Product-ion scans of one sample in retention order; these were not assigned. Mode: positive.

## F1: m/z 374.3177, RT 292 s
ion 255.2162: 999
ion 256.2188: 238
ion 148.9869: 117
ion 130.9740: 73
ion 223.0290: 72
ion 374.3169: 42
ion 167.0011: 39
ion 257.2243: 32

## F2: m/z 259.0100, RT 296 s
ion 130.9743: 999
ion 148.9866: 762
ion 167.0004: 340
ion 98.9446: 277
ion 166.9543: 87
ion 116.9561: 77
ion 112.9627: 60
ion 149.9947: 54

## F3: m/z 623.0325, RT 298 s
ion 540.0040: 999
ion 623.0320: 809
ion 477.9850: 410
ion 558.0151: 370
ion 393.9627: 274
ion 475.9884: 257
ion 455.9826: 226
ion 413.9702: 167
ion 415.9656: 157
ion 331.9431: 156
ion 351.9505: 102
ion 541.0056: 96
ion 289.9305: 87
ion 457.9783: 69
ion 269.9221: 62
ion 333.9391: 56
ion 290.9142: 53
ion 373.9574: 48
ion 287.9339: 47
ion 125.9647: 45
ion 353.9458: 45
ion 395.9590: 43

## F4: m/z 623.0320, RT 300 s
ion 540.0039: 999
ion 623.0317: 894
ion 477.9848: 440
ion 558.0150: 344
ion 475.9885: 287
ion 393.9627: 272
ion 455.9820: 211
ion 413.9698: 179
ion 415.9657: 164
ion 331.9440: 156
ion 351.9500: 101
ion 541.0082: 97
ion 289.9303: 83
ion 287.9344: 64
ion 457.9785: 63
ion 269.9230: 62
ion 353.9457: 61
ion 290.9142: 59
ion 373.9548: 54
ion 291.9258: 53
ion 395.9596: 53
ion 125.9644: 45

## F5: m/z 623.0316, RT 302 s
ion 540.0033: 999
ion 623.0317: 839
ion 477.9847: 421
ion 558.0145: 332
ion 475.9886: 260
ion 393.9630: 259
ion 455.9829: 224
ion 413.9699: 177
ion 331.9427: 152
ion 415.9657: 144
ion 351.9499: 104
ion 541.0074: 95
ion 289.9302: 87
ion 457.9790: 78
ion 290.9133: 57
ion 269.9217: 56
ion 287.9328: 55
ion 353.9461: 52
ion 373.9560: 49
ion 395.9583: 48
ion 291.9256: 47
ion 329.9466: 46

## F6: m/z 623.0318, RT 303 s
ion 540.0039: 999
ion 623.0315: 829
ion 477.9846: 410
ion 558.0139: 329
ion 475.9886: 216
ion 393.9625: 214
ion 455.9823: 201
ion 413.9707: 154
ion 415.9658: 143
ion 331.9420: 124
ion 351.9513: 113
ion 541.0067: 84
ion 289.9294: 82
ion 457.9789: 65
ion 287.9335: 58
ion 290.9134: 58
ion 291.9248: 54
ion 353.9456: 49
ion 373.9557: 47
ion 478.9830: 44
ion 269.9217: 41
ion 333.9384: 40

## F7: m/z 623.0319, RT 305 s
ion 540.0033: 999
ion 623.0319: 807
ion 477.9846: 388
ion 558.0134: 350
ion 475.9897: 258
ion 393.9627: 258
ion 455.9817: 225
ion 415.9655: 159
ion 413.9697: 155
ion 331.9432: 150
ion 351.9499: 113
ion 541.0049: 102
ion 289.9303: 88
ion 457.9778: 78
ion 329.9485: 60
ion 290.9142: 58
ion 353.9477: 54
ion 269.9228: 54
ion 373.9551: 50
ion 395.9602: 48
ion 478.9805: 46
ion 125.9638: 45

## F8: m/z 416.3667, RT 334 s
ion 297.2660: 999
ion 298.2694: 262
ion 283.2462: 130
ion 416.3680: 56

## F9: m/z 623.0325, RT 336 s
ion 540.0034: 999
ion 623.0319: 860
ion 477.9848: 430
ion 558.0150: 375
ion 393.9628: 290
ion 475.9897: 240
ion 455.9822: 217
ion 413.9699: 186
ion 415.9648: 154
ion 331.9431: 145
ion 351.9507: 136
ion 541.0059: 94
ion 289.9299: 92
ion 457.9785: 81
ion 269.9238: 66
ion 353.9461: 62
ion 290.9133: 60
ion 329.9459: 54
ion 349.9541: 51
ion 291.9259: 51
ion 333.9399: 50
ion 287.9354: 50

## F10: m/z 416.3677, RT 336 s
ion 297.2672: 999
ion 283.2495: 376
ion 298.2691: 251
ion 284.2546: 141
ion 416.3651: 92
ion 119.0574: 51

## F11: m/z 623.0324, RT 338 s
ion 540.0043: 999
ion 623.0316: 853
ion 477.9856: 395
ion 558.0143: 328
ion 393.9634: 248
ion 475.9898: 245
ion 455.9827: 198
ion 413.9697: 165
ion 415.9665: 143
ion 331.9432: 142
ion 351.9499: 100
ion 541.0059: 91
ion 289.9299: 83
ion 457.9792: 64
ion 291.9264: 58
ion 290.9136: 57
ion 333.9391: 56
ion 353.9448: 54
ion 329.9489: 52
ion 269.9222: 51
ion 125.9646: 50
ion 373.9559: 49

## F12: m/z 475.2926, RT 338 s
ion 251.0314: 999
ion 307.0977: 903
ion 363.1634: 701
ion 308.1010: 207
ion 364.1662: 194
ion 252.0337: 184
ion 419.2237: 60
ion 365.1670: 46
ion 473.3375: 36

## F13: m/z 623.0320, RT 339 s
ion 540.0037: 999
ion 623.0322: 845
ion 477.9849: 408
ion 558.0140: 329
ion 393.9626: 243
ion 455.9827: 207
ion 475.9886: 199
ion 413.9700: 158
ion 331.9422: 129
ion 415.9654: 120
ion 351.9510: 98
ion 541.0074: 96
ion 457.9793: 76
ion 289.9285: 64
ion 287.9348: 57
ion 353.9475: 56
ion 395.9584: 47
ion 373.9550: 47
ion 269.9223: 41
ion 478.9825: 41
ion 291.9272: 40
ion 329.9478: 39

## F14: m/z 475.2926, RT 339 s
ion 251.0308: 999
ion 307.0971: 929
ion 363.1627: 751
ion 308.1011: 203
ion 364.1658: 169
ion 252.0341: 161
ion 419.2267: 40

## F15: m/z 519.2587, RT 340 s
ion 519.2582: 999
ion 363.1636: 106
ion 307.0979: 64
ion 251.0306: 37
ion 308.0997: 18
ion 419.2198: 17
ion 438.3456: 17
ion 517.3391: 14
ion 311.2823: 12

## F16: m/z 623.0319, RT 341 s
ion 623.0312: 999
ion 540.0037: 991
ion 477.9851: 353
ion 558.0147: 339
ion 475.9886: 233
ion 393.9640: 232
ion 455.9820: 203
ion 413.9700: 133
ion 415.9651: 124
ion 331.9433: 122
ion 541.0064: 99
ion 351.9514: 85
ion 289.9315: 68
ion 457.9783: 66
ion 559.0159: 45
ion 290.9135: 43
ion 478.9822: 43
ion 373.9535: 43
ion 353.9460: 43
ion 395.9596: 41
ion 125.9646: 41
ion 333.9391: 40

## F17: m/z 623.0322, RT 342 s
ion 540.0036: 999
ion 623.0318: 851
ion 477.9860: 399
ion 558.0143: 333
ion 393.9622: 264
ion 455.9819: 263
ion 475.9899: 238
ion 413.9709: 171
ion 415.9661: 148
ion 331.9429: 146
ion 351.9506: 109
ion 289.9303: 84
ion 541.0054: 83
ion 457.9774: 77
ion 395.9587: 62
ion 290.9140: 60
ion 287.9341: 60
ion 329.9476: 59
ion 333.9381: 55
ion 373.9556: 52
ion 269.9224: 49
ion 291.9263: 48

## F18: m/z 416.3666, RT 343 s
ion 311.2824: 999
ion 132.0748: 619
ion 312.2859: 208
ion 416.3655: 161
ion 133.0786: 74
ion 150.0872: 67
ion 114.0626: 61
ion 251.0307: 60
ion 283.2492: 45
ion 88.0434: 43

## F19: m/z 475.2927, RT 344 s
ion 251.0312: 999
ion 307.0962: 771
ion 363.1624: 591
ion 308.1007: 174
ion 252.0344: 154
ion 364.1646: 125
ion 419.2283: 42
ion 269.0422: 34

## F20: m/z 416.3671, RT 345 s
ion 311.2812: 999
ion 132.0751: 717
ion 312.2856: 302
ion 416.3680: 245
ion 251.0304: 62
ion 88.0439: 59
ion 133.0782: 56
ion 114.0613: 52
ion 150.0880: 51
ion 85.0674: 50
ion 151.0906: 43
ion 307.0909: 33
ion 313.2870: 32

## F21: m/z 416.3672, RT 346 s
ion 311.2831: 999
ion 132.0758: 903
ion 312.2888: 310
ion 416.3660: 239
ion 133.0786: 100
ion 150.0871: 77
ion 88.0436: 76
ion 119.0573: 74
ion 363.1604: 54
ion 251.0308: 51
ion 84.0481: 50
ion 283.2493: 36

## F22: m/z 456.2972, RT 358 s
ion 299.2441: 999
ion 389.1232: 859
ion 109.0727: 300
ion 129.0738: 300
ion 453.2428: 300
ion 167.0443: 296
ion 372.0988: 296
ion 95.0563: 285

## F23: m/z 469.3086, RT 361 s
ion 469.3106: 999
ion 123.0161: 55
ion 467.2911: 47

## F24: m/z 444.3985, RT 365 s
ion 311.2823: 999
ion 325.3000: 310
ion 312.2859: 215
ion 444.3974: 107
ion 313.2932: 46

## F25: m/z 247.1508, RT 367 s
ion 124.0594: 999
ion 148.0631: 217
ion 83.0284: 103
ion 120.0520: 96
ion 165.0896: 90
ion 154.0493: 72
ion 107.0297: 53
ion 125.0625: 53
ion 70.0283: 34

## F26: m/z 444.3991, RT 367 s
ion 311.2826: 999
ion 312.2849: 256
ion 325.2982: 103
ion 326.3013: 40

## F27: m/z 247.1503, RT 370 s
ion 124.0590: 999
ion 148.0614: 242
ion 120.0530: 101
ion 165.0894: 73
ion 83.0289: 59
ion 98.0310: 49
ion 125.0620: 49
ion 154.0481: 46
ion 70.0296: 35
ion 107.0317: 33
ion 153.0433: 32

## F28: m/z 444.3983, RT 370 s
ion 311.2827: 999
ion 312.2875: 250
ion 444.3975: 106
ion 325.2978: 59

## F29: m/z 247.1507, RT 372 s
ion 124.0591: 999
ion 148.0623: 263
ion 83.0266: 135
ion 154.0497: 130
ion 120.0520: 101
ion 165.0906: 91
ion 107.0314: 66
ion 125.0637: 58
ion 189.0900: 56
ion 98.0284: 48

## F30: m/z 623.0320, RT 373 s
ion 540.0037: 999
ion 623.0317: 853
ion 477.9847: 400
ion 558.0143: 355
ion 393.9625: 239
ion 475.9894: 238
ion 455.9812: 209
ion 331.9427: 147
ion 415.9658: 147
ion 413.9716: 145
ion 541.0064: 102
ion 351.9503: 99
ion 457.9777: 84
ion 289.9302: 82
ion 353.9462: 54
ion 373.9554: 52
ion 269.9222: 50
ion 395.9590: 48
ion 290.9138: 45
ion 287.9346: 41
ion 329.9471: 40
ion 291.9268: 39

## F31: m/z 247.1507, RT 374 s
ion 124.0599: 999
ion 148.0625: 226
ion 120.0525: 126
ion 107.0307: 87
ion 154.0488: 83
ion 165.0882: 60
ion 103.0226: 40

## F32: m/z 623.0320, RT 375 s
ion 540.0034: 999
ion 623.0314: 832
ion 477.9850: 398
ion 558.0149: 350
ion 475.9901: 271
ion 393.9629: 227
ion 455.9829: 196
ion 413.9708: 166
ion 331.9430: 151
ion 415.9647: 140
ion 351.9513: 94
ion 541.0067: 91
ion 289.9312: 88
ion 457.9773: 59
ion 478.9822: 58
ion 395.9588: 55
ion 287.9339: 55
ion 269.9237: 52
ion 353.9490: 48
ion 125.9635: 47
ion 333.9405: 47
ion 329.9484: 46

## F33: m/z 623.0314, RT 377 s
ion 540.0038: 999
ion 623.0309: 811
ion 477.9843: 404
ion 558.0160: 353
ion 393.9622: 265
ion 475.9896: 251
ion 455.9821: 196
ion 413.9702: 168
ion 415.9658: 154
ion 331.9439: 124
ion 351.9517: 95
ion 541.0061: 87
ion 457.9781: 73
ion 289.9306: 71
ion 311.9366: 55
ion 353.9444: 54
ion 290.9145: 53
ion 333.9389: 51
ion 373.9558: 50
ion 291.9266: 50
ion 125.9637: 49
ion 269.9218: 48

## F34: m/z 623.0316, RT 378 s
ion 540.0035: 999
ion 623.0319: 814
ion 477.9848: 437
ion 558.0156: 346
ion 393.9632: 250
ion 475.9897: 244
ion 455.9823: 232
ion 413.9698: 191
ion 331.9428: 158
ion 415.9664: 147
ion 351.9511: 102
ion 541.0060: 100
ion 457.9780: 74
ion 289.9302: 74
ion 291.9251: 63
ion 269.9230: 60
ion 353.9462: 55
ion 287.9332: 54
ion 373.9573: 53
ion 478.9812: 46
ion 329.9460: 46
ion 125.9631: 45

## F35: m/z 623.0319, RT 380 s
ion 540.0037: 999
ion 623.0322: 794
ion 477.9852: 382
ion 558.0157: 374
ion 393.9630: 271
ion 475.9899: 256
ion 455.9840: 187
ion 413.9694: 173
ion 415.9667: 136
ion 331.9422: 131
ion 351.9513: 106
ion 541.0059: 101
ion 289.9285: 72
ion 457.9781: 67
ion 269.9219: 57
ion 395.9626: 56
ion 353.9453: 54
ion 287.9348: 49
ion 478.9774: 48
ion 125.9641: 46
ion 333.9393: 45
ion 291.9255: 45

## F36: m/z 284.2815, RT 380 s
ion 284.2814: 999
ion 88.0426: 179
ion 97.0710: 52
ion 200.1854: 52
ion 102.0609: 41

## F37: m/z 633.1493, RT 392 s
ion 633.1508: 999
ion 631.4858: 68
ion 357.0588: 67
ion 358.0557: 62
ion 237.0919: 59
ion 149.1086: 56
ion 214.9522: 50
ion 631.4402: 48

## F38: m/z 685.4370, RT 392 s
ion 685.4399: 999
ion 311.2816: 149
ion 297.2620: 54
ion 683.4481: 47

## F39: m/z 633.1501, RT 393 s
ion 633.1516: 999
ion 357.0643: 56
ion 631.4539: 38
ion 284.9966: 35
ion 286.9973: 29
ion 299.0422: 27
ion 355.0637: 27
ion 361.0233: 26

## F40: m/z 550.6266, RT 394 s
ion 550.6265: 999
ion 298.3373: 51
ion 184.8681: 40
ion 547.4187: 36

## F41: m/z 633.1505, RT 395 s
ion 633.1498: 999
ion 286.9931: 49
ion 301.0499: 48
ion 631.4467: 38
ion 631.4892: 37
ion 357.0621: 35
ion 631.3975: 35
ion 223.0465: 34
ion 299.0478: 32
ion 356.0626: 30
ion 195.0769: 29
ion 358.0569: 25
ion 343.0069: 24
ion 224.0439: 24
ion 355.0531: 24
ion 300.0554: 21
ion 225.0271: 21

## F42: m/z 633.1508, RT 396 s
ion 633.1479: 999
ion 329.2324: 120
ion 631.4793: 89
ion 286.9895: 82
ion 284.9938: 68
ion 361.0221: 68
ion 225.0449: 65
ion 123.0121: 63
ion 631.4013: 58
ion 355.0642: 57
ion 330.2318: 55

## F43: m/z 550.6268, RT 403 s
ion 550.6267: 999
ion 298.3369: 49
ion 282.2645: 40
ion 413.2591: 34
ion 184.8655: 26
ion 307.1383: 24
ion 109.0732: 22
ion 158.9378: 21

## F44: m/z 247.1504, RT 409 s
ion 124.0593: 999
ion 148.0617: 285
ion 165.0918: 121
ion 83.0263: 51
ion 125.0607: 49
ion 120.0547: 39
ion 107.0299: 37
ion 154.0524: 32

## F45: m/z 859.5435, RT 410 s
ion 859.5451: 999
ion 603.3010: 105
ion 123.0111: 43
ion 857.5862: 41
ion 856.5085: 36
ion 286.9817: 35

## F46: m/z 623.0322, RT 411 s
ion 540.0033: 999
ion 623.0310: 912
ion 477.9843: 403
ion 558.0135: 336
ion 475.9891: 252
ion 393.9617: 220
ion 455.9812: 184
ion 413.9701: 169
ion 331.9423: 143
ion 415.9641: 126
ion 541.0058: 100
ion 351.9498: 94
ion 289.9296: 77
ion 291.9262: 67
ion 457.9784: 67
ion 395.9607: 55
ion 333.9398: 53
ion 287.9327: 53
ion 269.9230: 45
ion 290.9144: 44
ion 274.9168: 43
ion 391.9686: 43

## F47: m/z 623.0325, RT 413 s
ion 540.0043: 999
ion 623.0309: 805
ion 558.0146: 373
ion 477.9845: 372
ion 475.9904: 263
ion 393.9630: 244
ion 455.9826: 187
ion 413.9697: 156
ion 415.9654: 140
ion 331.9435: 130
ion 351.9511: 104
ion 541.0074: 94
ion 289.9301: 77
ion 457.9790: 67
ion 269.9217: 61
ion 352.9375: 55
ion 329.9455: 52
ion 395.9603: 51
ion 287.9365: 47
ion 353.9497: 46
ion 292.9099: 45
ion 411.9740: 45

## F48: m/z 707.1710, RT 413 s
ion 707.1724: 999
ion 495.2587: 57
ion 607.3813: 33
ion 357.0556: 30
ion 551.3224: 27
ion 705.3791: 27
ion 184.8660: 23
ion 299.0531: 23
ion 705.5084: 23
ion 437.1829: 19
ion 227.0164: 17
ion 664.4454: 17
ion 155.0446: 17

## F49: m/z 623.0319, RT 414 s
ion 540.0028: 999
ion 623.0320: 842
ion 477.9842: 429
ion 558.0142: 373
ion 393.9619: 274
ion 475.9887: 261
ion 455.9811: 226
ion 413.9712: 157
ion 351.9510: 130
ion 415.9658: 120
ion 331.9439: 117
ion 541.0081: 109
ion 289.9290: 88
ion 353.9467: 60
ion 457.9781: 54
ion 391.9663: 53
ion 125.9643: 52
ion 287.9331: 52
ion 373.9558: 51
ion 291.9272: 50
ion 269.9232: 48
ion 245.9189: 46

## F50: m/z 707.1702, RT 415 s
ion 707.1704: 999
ion 357.0625: 39
ion 361.0246: 36
ion 551.3245: 36
ion 355.0606: 34
ion 705.3748: 27
ion 184.8673: 27
ion 607.3904: 25
ion 223.0467: 24
ion 225.0251: 23
ion 663.4480: 22
ion 608.3951: 21
ion 356.0555: 20
ion 495.2607: 19
ion 439.2039: 19
ion 299.0478: 18
ion 281.0362: 18
ion 224.0469: 17
ion 705.5094: 15
ion 209.0604: 13
ion 179.0836: 13
ion 73.0140: 12

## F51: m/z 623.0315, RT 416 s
ion 540.0039: 999
ion 623.0320: 784
ion 477.9834: 388
ion 558.0156: 306
ion 393.9619: 281
ion 475.9888: 241
ion 455.9833: 195
ion 413.9696: 187
ion 415.9650: 133
ion 331.9438: 126
ion 351.9506: 107
ion 541.0047: 96
ion 289.9298: 73
ion 269.9245: 57
ion 457.9808: 53
ion 287.9339: 52
ion 274.9166: 50
ion 125.9641: 48
ion 353.9463: 47
ion 333.9384: 46
ion 395.9565: 45
ion 329.9493: 44

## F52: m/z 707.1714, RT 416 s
ion 707.1693: 999
ion 495.2623: 59
ion 551.3243: 55
ion 299.0513: 39
ion 301.0470: 35
ion 607.3941: 32
ion 357.0588: 25
ion 361.0181: 22
ion 705.3652: 22
ion 355.0604: 21
ion 284.9934: 20
ion 497.2650: 20
ion 705.4844: 19
ion 184.8703: 18
ion 663.4502: 18
ion 200.9336: 16
ion 359.0142: 16
ion 496.2617: 16
ion 300.0510: 15
ion 223.0445: 15
ion 704.4448: 14

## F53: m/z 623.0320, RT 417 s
ion 540.0029: 999
ion 623.0311: 786
ion 477.9847: 409
ion 558.0148: 312
ion 393.9629: 246
ion 475.9893: 242
ion 455.9835: 214
ion 415.9657: 137
ion 413.9705: 120
ion 331.9439: 116
ion 541.0076: 104
ion 351.9493: 88
ion 289.9315: 77
ion 287.9332: 64
ion 457.9781: 58
ion 269.9214: 54
ion 353.9438: 53
ion 125.9635: 48
ion 373.9580: 46
ion 395.9605: 46
ion 291.9277: 44
ion 329.9466: 42

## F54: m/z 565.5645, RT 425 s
ion 282.2657: 999
ion 310.2993: 900
ion 311.2997: 230
ion 283.2696: 190
ion 299.2918: 181
ion 281.2809: 133
ion 309.3149: 131
ion 327.3275: 119
ion 328.3294: 74
ion 563.3527: 54
ion 300.2928: 49
ion 563.2891: 43
ion 158.9399: 41
ion 284.2748: 38
ion 226.9356: 34
ion 312.3159: 31

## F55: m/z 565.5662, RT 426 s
ion 282.2657: 999
ion 310.2995: 965
ion 283.2688: 293
ion 309.3116: 196
ion 281.2817: 185
ion 327.3250: 165
ion 299.2935: 151
ion 311.3021: 140
ion 284.2773: 109
ion 312.3108: 79
ion 184.8664: 71
ion 300.2924: 71
ion 267.2518: 46
ion 90.9437: 43
ion 328.3268: 38
ion 565.5599: 38
ion 226.9333: 35
ion 563.3658: 34

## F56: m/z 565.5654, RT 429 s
ion 282.2652: 999
ion 310.2990: 884
ion 311.3014: 273
ion 283.2678: 222
ion 281.2808: 202
ion 299.2929: 175
ion 309.3166: 159
ion 327.3264: 138
ion 284.2781: 106
ion 328.3294: 55
ion 563.3701: 48
ion 563.3132: 42
ion 184.8679: 42
ion 158.9403: 38
ion 565.5610: 37
ion 179.0455: 37
ion 123.0110: 32

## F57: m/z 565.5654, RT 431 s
ion 310.2986: 999
ion 282.2657: 861
ion 311.3026: 205
ion 283.2681: 193
ion 309.3128: 187
ion 327.3254: 161
ion 281.2807: 118
ion 299.2932: 102
ion 284.2777: 83
ion 184.8675: 45
ion 565.5668: 41
ion 328.3260: 41
ion 312.3118: 38

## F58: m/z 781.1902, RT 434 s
ion 781.1915: 999
ion 116.1147: 126
ion 299.0520: 47
ion 355.0576: 41
ion 777.5698: 38
ion 300.0491: 38
ion 357.0594: 38
ion 225.0230: 34
ion 284.9964: 34
ion 359.0186: 30
ion 779.4947: 27
ion 356.0565: 27
ion 415.0281: 26
ion 523.4642: 25
ion 123.0144: 23
ion 361.0120: 21
ion 287.1059: 21
ion 197.0573: 21
ion 778.5348: 20

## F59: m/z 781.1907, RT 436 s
ion 781.1901: 999
ion 116.1146: 154
ion 357.0580: 66
ion 356.0612: 46
ion 360.0232: 35
ion 299.0475: 33
ion 779.3608: 29
ion 90.9453: 29
ion 359.0202: 29
ion 355.0542: 27
ion 371.0941: 26
ion 226.9319: 25
ion 150.0156: 23
ion 297.0774: 23
ion 373.0887: 23
ion 181.0646: 22
ion 284.9952: 22
ion 372.0912: 21
ion 361.0208: 19
ion 223.0439: 19

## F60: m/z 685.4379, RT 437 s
ion 685.4376: 999
ion 683.4246: 7

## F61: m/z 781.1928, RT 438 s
ion 781.1928: 999
ion 116.1153: 198
ion 357.0614: 54
ion 356.0605: 54
ion 779.5275: 49
ion 300.0490: 47
ion 299.0495: 46
ion 359.0190: 44
ion 223.0463: 43
ion 226.9365: 42
ion 778.5837: 41
ion 355.0630: 37
ion 198.9550: 36
ion 284.9944: 35
ion 122.0686: 32
ion 358.0624: 31
ion 118.0942: 26
ion 158.9429: 26
ion 216.9017: 25
ion 200.9292: 25
ion 437.1826: 25
ion 777.5536: 25

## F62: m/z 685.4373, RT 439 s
ion 685.4364: 999
ion 685.5577: 5

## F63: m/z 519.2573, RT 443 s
ion 519.2572: 999
ion 517.3646: 161
ion 517.4133: 72
ion 123.0145: 60
ion 184.8665: 51

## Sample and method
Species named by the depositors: Skin microbe isolates
Instrument: impact HD
Preparation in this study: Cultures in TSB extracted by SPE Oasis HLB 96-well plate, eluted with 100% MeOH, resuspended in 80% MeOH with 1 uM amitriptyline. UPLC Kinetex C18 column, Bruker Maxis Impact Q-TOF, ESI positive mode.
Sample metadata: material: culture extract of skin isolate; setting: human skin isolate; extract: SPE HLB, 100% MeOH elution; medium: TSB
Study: Human Skin Microbiome Isolates
MassIVE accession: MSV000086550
